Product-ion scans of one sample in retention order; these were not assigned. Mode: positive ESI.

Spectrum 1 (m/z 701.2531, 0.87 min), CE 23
- 121.858[767]
- 192.785[999]
- 296.300[849]
- 334.242[871]
- 385.012[986]
- 438.223[910]
- 581.271[911]

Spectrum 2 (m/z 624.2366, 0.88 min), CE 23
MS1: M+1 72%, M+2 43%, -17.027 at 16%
- 84.894[831]
- 102.082[923]
- 147.092[996]
- 149.047[999]
- 295.101[873]
- 346.086[863]
- 568.535[963]

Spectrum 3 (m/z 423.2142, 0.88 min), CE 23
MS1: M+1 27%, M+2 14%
- 61.015[94]
- 172.071[89]
- 322.082[86]
- 363.790[140]
- 423.214[999]

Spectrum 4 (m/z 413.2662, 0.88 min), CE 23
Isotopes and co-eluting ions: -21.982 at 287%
- 192.824[148]
- 282.905[185]
- 309.930[159]
- 322.147[185]
- 413.266[999]

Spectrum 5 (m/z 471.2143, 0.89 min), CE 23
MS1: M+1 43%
- 95.026[227]
- 202.089[409]
- 231.945[201]
- 299.981[232]
- 369.024[206]
- 383.215[207]
- 471.215[999]

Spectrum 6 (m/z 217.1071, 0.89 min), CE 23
- 51.035[198]
- 138.001[186]
- 141.062[208]
- 155.070[326]
- 172.956[190]
- 202.066[441]
- 214.989[190]
- 217.107[999]

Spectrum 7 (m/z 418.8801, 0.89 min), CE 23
- 54.862[873]
- 54.931[906]
- 56.230[904]
- 67.673[962]
- 79.613[928]
- 88.452[859]
- 92.624[867]
- 110.656[999]
- 116.530[945]
- 120.592[929]

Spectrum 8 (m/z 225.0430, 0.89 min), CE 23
- 53.942[219]
- 164.136[217]
- 178.955[212]
- 225.043[999]

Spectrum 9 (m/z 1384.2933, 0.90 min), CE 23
- 169.949[999]
- 232.265[891]
- 250.080[845]
- 466.521[950]
- 1262.587[906]

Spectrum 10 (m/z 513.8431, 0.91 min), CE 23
- 149.090[862]
- 162.905[806]
- 193.173[830]
- 208.174[999]
- 400.323[843]
- 410.198[937]
- 495.774[992]

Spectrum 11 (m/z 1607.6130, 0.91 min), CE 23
- 202.089[999]
- 203.830[509]
- 221.789[649]
- 349.542[542]
- 378.943[582]
- 381.500[587]
- 460.429[585]
- 465.682[504]
- 523.013[582]
- 1423.209[783]

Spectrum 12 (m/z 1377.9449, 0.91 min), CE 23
- 202.066[999]
- 333.680[879]
- 338.027[885]
- 400.701[792]
- 451.751[881]
- 480.788[788]

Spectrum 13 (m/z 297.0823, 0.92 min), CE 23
- 91.099[960]
- 93.996[999]
- 216.798[878]
- 228.937[960]

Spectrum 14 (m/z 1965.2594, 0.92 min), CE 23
- 160.043[571]
- 202.089[999]
- 301.828[649]
- 695.325[581]
- 806.270[735]
- 1011.311[583]
- 1026.073[605]
- 1651.578[642]

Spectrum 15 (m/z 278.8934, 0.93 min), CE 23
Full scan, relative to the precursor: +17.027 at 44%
- 62.029[927]
- 84.954[999]
- 160.974[952]

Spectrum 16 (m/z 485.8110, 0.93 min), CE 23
- 65.027[894]
- 71.095[828]
- 79.999[991]
- 85.962[941]
- 90.962[827]
- 100.073[815]
- 116.914[916]
- 291.135[928]
- 316.193[999]
- 457.542[904]

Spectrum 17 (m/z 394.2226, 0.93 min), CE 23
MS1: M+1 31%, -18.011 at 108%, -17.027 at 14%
- 145.136[916]
- 170.906[783]
- 299.125[833]
- 359.933[999]

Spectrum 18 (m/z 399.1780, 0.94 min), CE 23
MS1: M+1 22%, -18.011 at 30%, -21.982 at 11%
- 86.086[26]
- 187.204[23]
- 296.966[25]
- 307.746[28]
- 335.951[30]
- 399.178[999]

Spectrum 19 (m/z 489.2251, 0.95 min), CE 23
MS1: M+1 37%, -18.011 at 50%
- 61.058[82]
- 87.096[67]
- 117.121[71]
- 202.066[128]
- 220.020[68]
- 222.747[70]
- 244.271[76]
- 286.940[82]
- 306.774[87]
- 489.225[999]

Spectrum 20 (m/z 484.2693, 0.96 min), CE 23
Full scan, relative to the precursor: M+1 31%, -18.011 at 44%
- 62.082[340]
- 91.966[312]
- 139.159[289]
- 204.200[345]
- 390.307[341]
- 484.275[999]

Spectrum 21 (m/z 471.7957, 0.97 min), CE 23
- 155.204[999]
- 184.161[762]
- 205.759[810]
- 307.164[881]
- 331.878[895]

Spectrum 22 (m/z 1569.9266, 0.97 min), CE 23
- 204.569[827]
- 299.521[840]
- 336.271[999]

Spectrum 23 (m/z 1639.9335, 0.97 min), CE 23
- 179.397[555]
- 190.654[562]
- 202.089[999]
- 249.653[513]
- 255.821[739]
- 314.684[473]
- 322.011[535]
- 547.008[556]
- 851.529[541]

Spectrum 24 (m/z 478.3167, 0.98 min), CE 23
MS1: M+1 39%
- 68.892[972]
- 157.009[900]
- 296.109[999]
- 384.717[915]

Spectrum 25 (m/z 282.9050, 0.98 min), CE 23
- 76.057[999]
- 131.069[886]
- 192.224[940]

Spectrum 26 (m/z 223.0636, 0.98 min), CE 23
- 138.875[150]
- 186.215[165]
- 203.085[959]
- 218.084[149]
- 223.063[999]

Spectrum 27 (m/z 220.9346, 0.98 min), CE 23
- 90.977[999]
- 100.087[148]
- 194.879[143]

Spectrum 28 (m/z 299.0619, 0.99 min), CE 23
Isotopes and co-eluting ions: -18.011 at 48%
- 85.876[571]
- 100.953[583]
- 110.056[615]
- 225.127[589]
- 226.922[581]
- 299.062[999]

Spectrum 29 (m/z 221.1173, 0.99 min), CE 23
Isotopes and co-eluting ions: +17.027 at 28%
- 59.917[63]
- 90.977[231]
- 134.158[56]
- 221.117[999]

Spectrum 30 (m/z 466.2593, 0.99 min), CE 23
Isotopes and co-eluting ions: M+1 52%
- 50.722[888]
- 53.540[884]
- 56.877[846]
- 64.017[851]
- 67.553[935]
- 77.170[869]
- 86.434[903]
- 106.568[873]
- 119.338[927]
- 233.588[999]
- 235.316[943]

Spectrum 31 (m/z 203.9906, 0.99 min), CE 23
- 47.371[159]
- 48.476[138]
- 72.757[146]
- 74.188[133]
- 83.757[131]
- 118.826[144]
- 161.396[151]
- 203.991[999]

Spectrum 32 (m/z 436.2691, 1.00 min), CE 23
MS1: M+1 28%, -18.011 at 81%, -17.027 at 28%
- 53.961[877]
- 77.054[948]
- 181.176[982]
- 214.111[999]
- 263.322[894]
- 337.270[968]
- 366.744[923]
- 407.086[931]

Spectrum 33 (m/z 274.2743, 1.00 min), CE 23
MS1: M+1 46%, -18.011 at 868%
- 65.583[75]
- 74.928[82]
- 80.432[78]
- 141.463[68]
- 141.515[75]
- 202.066[149]
- 274.274[999]

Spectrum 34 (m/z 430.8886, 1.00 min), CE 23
- 73.213[479]
- 88.393[421]
- 128.383[487]
- 361.026[999]

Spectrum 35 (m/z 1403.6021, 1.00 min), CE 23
- 176.126[502]
- 177.044[461]
- 202.066[999]
- 299.935[494]
- 329.968[477]
- 342.971[497]
- 449.701[469]
- 504.754[577]
- 557.609[503]
- 740.249[562]
- 1182.212[557]
- 1339.094[619]

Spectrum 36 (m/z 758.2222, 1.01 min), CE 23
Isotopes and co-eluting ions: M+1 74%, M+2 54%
- 149.045[98]
- 167.056[76]
- 202.066[92]
- 221.085[234]
- 225.043[97]
- 239.095[151]
- 281.051[279]
- 295.104[80]
- 299.062[999]
- 299.082[66]
- 341.018[84]
- 355.070[486]
- 359.029[415]
- 415.036[480]
- 429.089[579]
- 447.943[50]
- 503.107[554]
- 686.087[48]

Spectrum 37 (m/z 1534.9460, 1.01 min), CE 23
- 153.767[724]
- 162.247[773]
- 244.115[722]
- 272.930[805]
- 469.144[811]
- 514.560[999]
- 839.310[819]

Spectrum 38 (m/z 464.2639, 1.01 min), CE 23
- 68.042[908]
- 123.885[938]
- 153.990[891]
- 266.966[999]

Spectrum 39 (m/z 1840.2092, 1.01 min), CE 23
- 203.155[999]
- 218.771[866]
- 485.786[851]
- 831.495[788]
- 1013.879[903]

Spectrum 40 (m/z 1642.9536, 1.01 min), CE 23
- 150.202[716]
- 167.657[842]
- 249.952[769]
- 250.611[786]
- 371.999[713]
- 557.212[758]
- 557.268[999]
- 684.456[772]
- 1000.172[856]
- 1096.306[833]

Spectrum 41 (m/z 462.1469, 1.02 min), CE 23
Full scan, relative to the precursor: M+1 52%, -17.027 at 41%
- 51.004[902]
- 165.796[999]
- 249.212[883]
- 269.988[832]
- 403.112[953]

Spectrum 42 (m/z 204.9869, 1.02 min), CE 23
- 56.973[135]
- 88.978[324]
- 89.905[133]
- 204.987[999]

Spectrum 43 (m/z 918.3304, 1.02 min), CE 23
- 98.063[871]
- 319.389[929]
- 431.667[999]

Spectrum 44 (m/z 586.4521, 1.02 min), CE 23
- 164.038[999]
- 172.966[732]
- 180.115[811]
- 239.869[765]
- 254.292[756]
- 299.747[880]
- 334.866[724]

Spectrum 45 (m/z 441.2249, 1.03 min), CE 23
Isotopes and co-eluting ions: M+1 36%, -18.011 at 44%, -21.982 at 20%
- 189.958[41]
- 223.871[39]
- 274.845[37]
- 337.218[36]
- 347.687[39]
- 419.510[42]
- 441.225[999]

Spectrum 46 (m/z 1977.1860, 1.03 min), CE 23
- 182.828[805]
- 186.899[912]
- 242.919[758]
- 271.956[851]
- 311.984[731]
- 397.171[865]
- 512.290[999]
- 1138.233[889]
- 1500.575[921]
- 1907.254[980]

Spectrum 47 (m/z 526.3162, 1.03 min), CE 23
- 62.339[854]
- 62.715[847]
- 68.569[820]
- 74.115[857]
- 91.723[999]
- 93.509[950]
- 103.684[892]
- 224.545[827]
- 393.861[893]
- 443.368[931]
- 481.202[959]

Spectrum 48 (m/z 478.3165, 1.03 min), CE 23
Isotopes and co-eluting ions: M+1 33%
- 102.852[844]
- 103.020[840]
- 105.997[999]
- 197.781[842]
- 443.960[994]

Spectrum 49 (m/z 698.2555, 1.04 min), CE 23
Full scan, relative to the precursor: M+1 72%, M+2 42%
- 108.039[451]
- 239.095[920]
- 295.102[999]
- 365.095[446]
- 367.284[498]
- 376.174[405]
- 485.756[556]
- 667.339[411]

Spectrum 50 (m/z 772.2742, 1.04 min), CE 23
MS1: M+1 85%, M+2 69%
- 84.946[145]
- 99.943[147]
- 203.085[999]
- 211.032[162]
- 221.985[160]
- 244.264[195]
- 245.957[183]
- 369.121[206]
- 376.388[177]
- 545.854[181]
- 562.106[212]
- 713.356[181]

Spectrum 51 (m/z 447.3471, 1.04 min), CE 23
- 54.521[763]
- 55.541[730]
- 58.617[816]
- 71.536[854]
- 74.234[764]
- 79.227[756]
- 91.129[797]
- 98.836[697]
- 99.543[881]
- 141.575[797]
- 149.668[771]
- 163.502[794]
- 285.659[802]
- 287.945[823]
- 391.603[999]

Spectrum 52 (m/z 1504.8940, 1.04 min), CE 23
- 227.933[939]
- 373.789[901]
- 436.110[802]
- 510.390[864]
- 669.126[960]
- 783.239[838]
- 846.423[887]
- 1159.311[985]
- 1390.777[999]

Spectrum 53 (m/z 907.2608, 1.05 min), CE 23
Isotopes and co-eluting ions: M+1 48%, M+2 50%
- 218.877[935]
- 331.681[920]
- 333.797[998]
- 763.600[999]

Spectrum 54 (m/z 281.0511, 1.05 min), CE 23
- 102.024[285]
- 183.092[330]
- 233.095[288]
- 247.273[364]
- 281.052[999]

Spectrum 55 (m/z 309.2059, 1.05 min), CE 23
- 80.415[939]
- 82.698[932]
- 85.201[835]
- 89.468[802]
- 100.914[999]
- 104.123[863]
- 118.285[802]
- 120.788[799]
- 191.421[965]
- 192.580[937]

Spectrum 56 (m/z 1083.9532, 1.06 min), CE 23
- 325.873[815]
- 424.227[785]
- 503.589[796]
- 703.853[999]
- 825.913[871]
- 978.219[849]

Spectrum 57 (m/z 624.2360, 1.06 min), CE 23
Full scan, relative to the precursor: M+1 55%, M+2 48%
- 65.974[949]
- 69.932[974]
- 133.856[945]
- 160.928[852]
- 224.112[999]
- 369.123[994]
- 396.298[888]
- 460.258[989]

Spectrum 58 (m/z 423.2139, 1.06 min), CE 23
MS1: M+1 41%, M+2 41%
- 80.085[74]
- 88.978[80]
- 194.768[90]
- 235.274[71]
- 277.097[64]
- 380.667[71]
- 423.214[999]

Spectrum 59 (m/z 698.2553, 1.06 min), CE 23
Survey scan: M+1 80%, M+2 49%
- 96.139[508]
- 106.295[493]
- 119.438[537]
- 202.089[999]
- 262.582[544]
- 695.535[621]

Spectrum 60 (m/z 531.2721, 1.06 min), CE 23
- 66.911[366]
- 103.002[439]
- 116.947[330]
- 179.009[498]
- 211.016[380]
- 215.153[371]
- 253.003[388]
- 531.271[999]

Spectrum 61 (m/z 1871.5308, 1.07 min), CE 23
- 155.761[475]
- 173.825[437]
- 174.354[521]
- 182.183[481]
- 189.242[461]
- 202.089[999]
- 294.821[501]
- 342.648[494]
- 516.815[500]
- 666.487[583]
- 951.436[549]
- 1065.001[573]
- 1860.784[576]

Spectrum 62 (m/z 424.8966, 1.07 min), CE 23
- 103.106[947]
- 175.791[985]
- 204.761[909]
- 249.930[999]
- 288.007[913]
- 322.349[864]

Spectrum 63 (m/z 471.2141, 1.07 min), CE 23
- 53.892[170]
- 58.085[180]
- 246.002[201]
- 352.011[189]
- 434.921[200]
- 471.214[999]

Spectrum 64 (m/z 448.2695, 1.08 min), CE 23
- 51.066[779]
- 58.018[839]
- 59.049[801]
- 104.904[961]
- 169.807[999]
- 281.691[983]
- 425.740[855]

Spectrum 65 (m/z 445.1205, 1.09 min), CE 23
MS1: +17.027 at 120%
- 55.817[309]
- 67.382[318]
- 115.324[320]
- 126.195[357]
- 143.126[327]
- 304.543[322]
- 316.925[338]
- 359.029[999]

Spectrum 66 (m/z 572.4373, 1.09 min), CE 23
- 64.980[544]
- 83.931[549]
- 133.086[611]
- 202.089[999]
- 326.709[606]
- 354.103[480]
- 363.720[518]
- 479.213[543]

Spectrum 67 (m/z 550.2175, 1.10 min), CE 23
- 73.938[443]
- 200.082[458]
- 202.066[999]
- 202.089[932]
- 233.933[477]

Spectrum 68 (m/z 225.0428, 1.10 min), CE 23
- 140.878[244]
- 210.127[294]
- 225.043[999]

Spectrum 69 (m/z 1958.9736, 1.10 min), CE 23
- 155.659[861]
- 170.305[836]
- 190.628[893]
- 456.265[984]
- 601.122[851]
- 708.287[999]
- 801.306[979]
- 1744.111[937]

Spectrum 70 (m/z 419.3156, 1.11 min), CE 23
- 56.890[446]
- 120.068[624]
- 202.089[999]
- 248.916[483]
- 277.776[538]
- 304.673[589]
- 394.958[515]

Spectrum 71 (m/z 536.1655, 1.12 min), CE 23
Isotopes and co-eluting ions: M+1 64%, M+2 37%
- 89.981[205]
- 188.116[227]
- 251.100[207]
- 258.173[180]
- 281.050[239]
- 299.061[999]
- 310.297[224]
- 384.131[188]
- 388.074[186]
- 415.037[416]
- 430.351[193]
- 430.455[260]
- 503.110[333]

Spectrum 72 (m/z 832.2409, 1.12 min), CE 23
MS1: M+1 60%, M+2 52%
- 118.058[81]
- 202.089[157]
- 221.085[146]
- 281.051[114]
- 299.062[291]
- 355.070[999]
- 359.029[109]
- 415.037[138]
- 429.088[117]
- 615.886[89]
- 678.615[84]

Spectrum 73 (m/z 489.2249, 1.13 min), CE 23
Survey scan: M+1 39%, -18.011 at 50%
- 140.896[68]
- 237.071[77]
- 256.192[67]
- 268.932[71]
- 325.959[72]
- 396.888[65]
- 418.995[97]
- 489.225[999]

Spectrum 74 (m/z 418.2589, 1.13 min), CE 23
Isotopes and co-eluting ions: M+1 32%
- 55.744[999]
- 71.072[856]
- 88.978[930]
- 144.380[833]
- 231.656[829]
- 285.596[859]
- 324.397[904]

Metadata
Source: Homo sapiens
Instrument: Thermo Orbitrap Exploris 240
Sample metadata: time: 24 hours post infection; material: cultured fibroblast cells; strain: HFF-hTERT fibroblasts; treatment: mock infection; sample source: Primary human fibroblast cells (HFF); chromatography: Reversed phase; Phenomenex Kinetex C18 (100 x 2.1mm,2.6um)
Project: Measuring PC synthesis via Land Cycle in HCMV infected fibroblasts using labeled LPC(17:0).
